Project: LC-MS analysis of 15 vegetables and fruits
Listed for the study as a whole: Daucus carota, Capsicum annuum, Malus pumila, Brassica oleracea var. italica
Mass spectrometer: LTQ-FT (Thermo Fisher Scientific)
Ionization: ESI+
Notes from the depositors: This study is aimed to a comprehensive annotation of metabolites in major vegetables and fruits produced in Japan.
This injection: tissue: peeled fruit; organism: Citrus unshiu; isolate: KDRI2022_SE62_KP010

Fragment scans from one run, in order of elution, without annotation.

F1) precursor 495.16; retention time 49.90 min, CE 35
333.18  4
350.26  3
351.26  3
379.06  3
396.64  3
397.28  11
409.13  6
451.24  100
476.48  9

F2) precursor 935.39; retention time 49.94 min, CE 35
435.21  52
478.29  12
482.13  28
526.33  15
551.25  42
579.46  15
729.35  27
746.56  25
785.36  100
786.33  15
867.99  53
874.57  36
890.58  32
891.40  49

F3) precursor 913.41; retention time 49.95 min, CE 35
481.39  59
482.34  66
499.32  57
657.48  36
704.27  31
732.70  47
792.59  64
797.41  31
851.20  48
869.23  33
874.74  39
875.45  34
894.37  100
895.32  51

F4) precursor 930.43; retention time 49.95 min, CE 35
410.85  28
429.27  59
467.02  62
473.13  73
474.04  49
512.10  28
664.32  34
673.15  78
716.09  65
783.06  28
810.60  66
886.13  100
897.34  46
912.24  79

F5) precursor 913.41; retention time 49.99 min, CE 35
405.92  18
427.51  32
451.37  41
610.01  56
664.81  62
713.25  18
714.35  19
750.20  28
751.38  15
825.32  100
869.43  100
875.99  30
893.57  13
895.57  43

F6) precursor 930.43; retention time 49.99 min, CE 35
388.25  28
408.09  37
425.52  61
426.30  45
429.30  62
473.30  46
681.92  28
810.33  81
811.29  100
827.78  73
867.94  33
886.24  63
911.30  40
912.08  31

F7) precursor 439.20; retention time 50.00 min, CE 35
133.08  7
148.96  4
172.96  4
191.01  100
233.22  4
295.24  4
325.90  4
353.26  7
377.17  12
395.18  26
403.22  30
415.55  9
420.39  12
421.24  41

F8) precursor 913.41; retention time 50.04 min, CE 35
484.34  33
499.18  32
597.31  100
598.34  22
671.53  25
688.50  19
748.39  30
752.39  20
783.02  37
800.68  57
869.30  87
876.37  29
877.45  91
894.53  88

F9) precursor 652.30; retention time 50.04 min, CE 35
315.22  2
345.22  3
359.24  5
391.15  3
409.22  19
410.25  5
411.24  8
427.30  5
437.12  7
455.22  100
473.11  2
561.98  3
616.41  2
634.01  4

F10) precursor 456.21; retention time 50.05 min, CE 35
188.14  21
294.08  17
316.35  25
324.09  14
334.25  23
351.14  13
358.19  13
366.32  19
376.28  18
394.32  44
410.25  100
412.17  55
420.26  21
438.26  37

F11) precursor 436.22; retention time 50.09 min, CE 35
153.18  4
243.03  4
364.45  4
365.13  8
383.13  22
390.31  6
401.10  8
406.50  6
417.27  16
418.31  21
418.98  100
423.90  4
426.75  8
427.43  5

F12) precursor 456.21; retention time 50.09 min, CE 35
201.02  11
223.69  12
242.15  13
258.18  14
288.36  18
352.27  18
359.34  12
366.16  24
392.24  60
394.30  32
410.19  100
412.21  50
420.32  17
438.34  46
